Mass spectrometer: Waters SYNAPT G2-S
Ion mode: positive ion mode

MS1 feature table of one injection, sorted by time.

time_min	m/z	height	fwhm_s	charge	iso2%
6.79	257.096	9.6e1	7	-	-
6.80	192.944	4.1e2	11	-	-
6.80	145.029	3.2e2	5	-	-
6.80	191.935	3.0e2	10	-	-
6.80	130.961	2.1e2	4	-	-
6.80	110.001	1.5e2	15	-	-
6.80	207.982	1.3e2	4	-	-
6.80	142.956	8.9e1	10	-	-
6.82	127.949	8.1e1	5	-	-
6.83	161.090	2.6e2	8	-	-
6.83	312.322	1.7e2	6	-	-
6.83	140.995	1.2e2	8	-	-
6.84	194.113	4.5e2	16	-	-
6.84	109.963	1.7e2	5	-	-
6.84	90.969	1.0e2	5	-	-
6.84	311.199	9.4e1	8	-	-
6.87	200.141	4.6e2	20	-	-
6.87	214.914	4.2e2	20	-	-
6.87	209.923	2.8e2	21	-	-
6.87	197.125	2.1e2	7	-	-
6.87	199.177	2.0e2	28	-	-
6.87	92.959	1.3e2	11	-	-
6.87	182.186	1.2e2	8	-	-
6.89	250.953	1.5e2	11	-	-
6.89	140.963	1.4e2	9	-	-
6.91	214.138	3.0e2	10	-	-
6.91	124.949	1.6e2	34	-	-
6.91	177.123	1.4e2	9	-	-
6.92	137.958	3.5e2	8	-	-
6.92	136.924	2.6e2	9	-	-
6.92	98.978	1.4e2	7	-	-
6.92	123.073	1.3e2	12	-	-
6.95	125.979	4.2e2	6	-	-
6.95	245.132	3.7e2	7	-	-
6.95	284.235	2.1e2	15	-	-
6.95	192.934	1.5e2	19	-	-
6.95	152.973	1.5e2	10	-	-
6.95	207.981	1.2e2	9	-	-
6.95	241.882	1.1e2	10	-	-
6.95	247.891	1.1e2	9	-	-
6.96	144.976	2.8e2	5	-	-
6.96	158.090	2.8e2	13	-	-
6.96	497.244	2.4e2	7	-	-
6.96	174.123	1.9e2	6	-	-
6.96	148.034	1.8e2	17	-	-
6.96	179.059	1.7e2	9	-	-
6.97	201.885	3.1e2	9	-	-
6.97	279.864	2.0e2	9	-	-
6.97	170.972	1.2e2	6	-	-
6.99	114.962	4.2e2	11	-	-
6.99	268.909	4.1e2	9	-	-
6.99	94.958	3.9e2	3	-	-
6.99	230.884	1.9e2	5	-	-
6.99	261.128	1.5e2	3	-	-
7.00	199.090	4.5e2	12	-	-
7.00	334.224	3.7e2	5	-	-
7.00	114.958	1.9e2	12	-	-
7.00	156.075	9.8e1	9	-	-
7.01	118.080	1.7e2	13	-	-
7.02	150.121	2.6e2	12	-	-
7.02	99.961	2.3e2	4	-	-
7.02	145.029	2.0e2	5	-	-
7.02	317.050	1.9e2	5	-	-
7.04	157.078	3.9e2	6	-	-
7.04	199.146	2.3e2	6	-	-
7.04	115.957	1.4e2	5	-	-
7.06	172.127	2.0e2	9	-	-
7.06	135.074	1.9e2	8	-	-
7.06	258.884	1.3e2	16	-	-
7.06	97.984	1.2e2	11	-	-
7.06	211.092	9.3e1	4	-	-
7.07	156.036	3.6e2	17	-	-
7.09	140.988	1.4e2	16	-	-
7.10	142.960	2.6e2	23	-	-
7.10	114.085	2.1e2	10	-	-
7.10	161.090	1.4e2	8	-	-
7.10	131.924	1.3e2	14	-	-
7.12	195.907	4.9e2	26	-	-
7.12	97.954	2.3e2	12	-	-
7.12	144.075	1.7e2	13	-	-
7.12	302.077	1.3e2	7	-	-
7.13	259.150	3.8e2	14	-	-
7.13	225.108	1.3e2	11	-	-
7.13	76.998	1.1e2	6	-	-
7.16	112.950	4.0e2	9	-	-
7.16	191.937	2.5e2	7	-	-
7.16	144.976	1.7e2	19	-	-
7.16	182.185	1.5e2	6	-	-
7.16	118.059	1.5e2	6	-	-
7.16	135.985	1.4e2	9	-	-
7.16	245.893	1.3e2	8	-	-
7.16	112.961	9.7e1	21	-	-
7.18	429.247	2.3e2	20	-	-
7.18	138.964	1.5e2	10	-	-
7.18	481.273	1.2e2	4	-	-
7.18	273.166	1.1e2	10	-	-
7.19	111.962	2.9e2	6	-	-
7.19	268.912	2.3e2	4	-	-
7.19	307.861	1.4e2	7	-	-
7.19	117.952	1.4e2	12	-	-
7.19	259.143	1.2e2	8	-	-
7.21	158.090	3.3e2	6	-	-
7.21	170.091	2.2e2	6	-	-
7.21	124.080	1.6e2	24	-	-
7.21	163.033	1.1e2	9	-	-
7.22	157.997	2.4e2	22	-	-
7.22	284.296	2.0e2	9	-	-
7.22	585.300	1.9e2	4	-	-
7.22	105.026	1.8e2	20	-	-
7.22	166.954	1.2e2	12	-	-
7.24	117.928	2.5e2	7	-	-
7.24	318.226	1.8e2	7	-	-
7.24	199.177	1.7e2	30	-	-
7.25	131.945	2.4e2	7	-	-
7.25	267.119	1.4e2	10	-	-
7.25	144.077	9.5e1	6	-	-
7.26	192.943	3.7e2	9	-	-
7.26	312.325	2.8e2	10	-	-
7.26	230.887	2.2e2	7	-	-
7.26	231.116	1.8e2	16	-	-
7.26	309.183	1.1e2	6	-	-
7.27	116.969	2.9e2	11	-	-
7.27	118.079	2.5e2	6	-	-
7.27	201.883	1.4e2	22	-	-
7.27	174.122	1.2e2	6	-	-
7.29	114.954	1.0e2	7	-	-
7.30	183.108	3.4e2	11	-	-
7.30	94.959	3.2e2	9	-	-
7.30	105.946	1.4e2	10	-	-
7.31	137.037	2.8e2	7	-	-
7.31	239.090	1.9e2	7	-	-
7.31	109.963	1.5e2	13	-	-
7.33	172.106	2.5e2	9	-	-
7.33	142.957	1.9e2	10	-	-
7.37	289.161	4.9e2	14	-	-
7.37	194.113	4.1e2	30	-	-
7.37	197.123	2.4e2	29	-	-
7.37	216.126	2.0e2	6	-	-
7.37	184.879	1.7e2	9	-	-
7.37	101.942	1.1e2	9	-	-
7.38	158.955	2.0e2	10	-	-
7.38	133.057	1.6e2	9	-	-
7.38	139.068	1.4e2	10	-	-
7.38	209.977	1.2e2	9	-	-
7.40	222.956	1.8e2	14	-	-
7.41	100.949	3.8e2	9	-	-
7.41	135.986	2.2e2	12	-	-
7.41	210.109	1.0e2	11	-	-
7.43	652.427	4.7e2	6	-	-
7.43	161.006	3.5e2	6	-	-
7.43	124.949	2.3e2	26	-	-
7.43	138.965	2.1e2	21	-	-
7.43	281.099	1.8e2	9	-	-
7.43	236.937	1.7e2	20	-	-
7.43	305.157	1.4e2	6	-	-
7.44	413.271	3.6e2	20	-	-
7.44	255.118	2.3e2	9	-	-
7.44	158.091	2.3e2	7	-	-
7.44	124.081	1.5e2	11	-	-
7.44	166.953	1.4e2	11	-	-
7.46	245.133	3.9e2	18	-	-
7.46	188.160	2.8e2	6	-	-
7.46	143.953	2.0e2	6	-	-
7.46	258.883	1.4e2	6	-	-
7.46	150.121	9.3e1	4	-	-
7.46	257.096	9.0e1	7	-	-
7.47	171.144	3.5e2	33	-	-
7.47	181.928	3.4e2	13	-	-
7.47	144.986	1.8e2	8	-	-
7.47	99.962	1.5e2	4	-	-
7.47	193.080	1.4e2	6	-	-
7.47	147.038	1.1e2	8	-	-
7.49	287.142	3.7e2	6	-	-
7.49	181.103	2.5e2	13	-	-
7.49	109.962	1.4e2	4	-	-
7.50	157.078	4.5e2	8	-	-
7.50	94.958	3.7e2	7	-	-
7.50	151.917	2.9e2	24	-	-
7.50	944.375	2.6e2	11	-	-
7.50	174.143	1.9e2	41	-	-
7.50	135.074	1.6e2	13	-	-
7.52	158.184	3.9e2	3	-	-
7.52	696.463	3.4e2	5	-	-
7.52	92.959	1.8e2	22	-	-
7.52	944.382	1.4e2	16	-	-
7.53	214.136	2.1e2	8	-	-
7.53	131.923	1.2e2	19	-	-
7.55	163.032	9.5e1	10	-	-
7.60	179.059	4.2e2	8	-	-
7.60	183.109	2.8e2	16	-	-
7.60	172.971	2.1e2	22	-	-
7.60	133.080	2.1e2	28	-	-
7.60	366.142	2.0e2	8	-	-
7.62	172.126	1.6e2	10	-	-
7.62	148.070	1.2e2	25	-	-
7.65	100.950	4.0e2	21	-	-
7.65	117.085	2.3e2	6	-	-
7.68	171.094	1.6e2	16	-	-
7.68	257.194	1.3e2	16	-	-
7.70	285.131	4.4e2	16	-	-
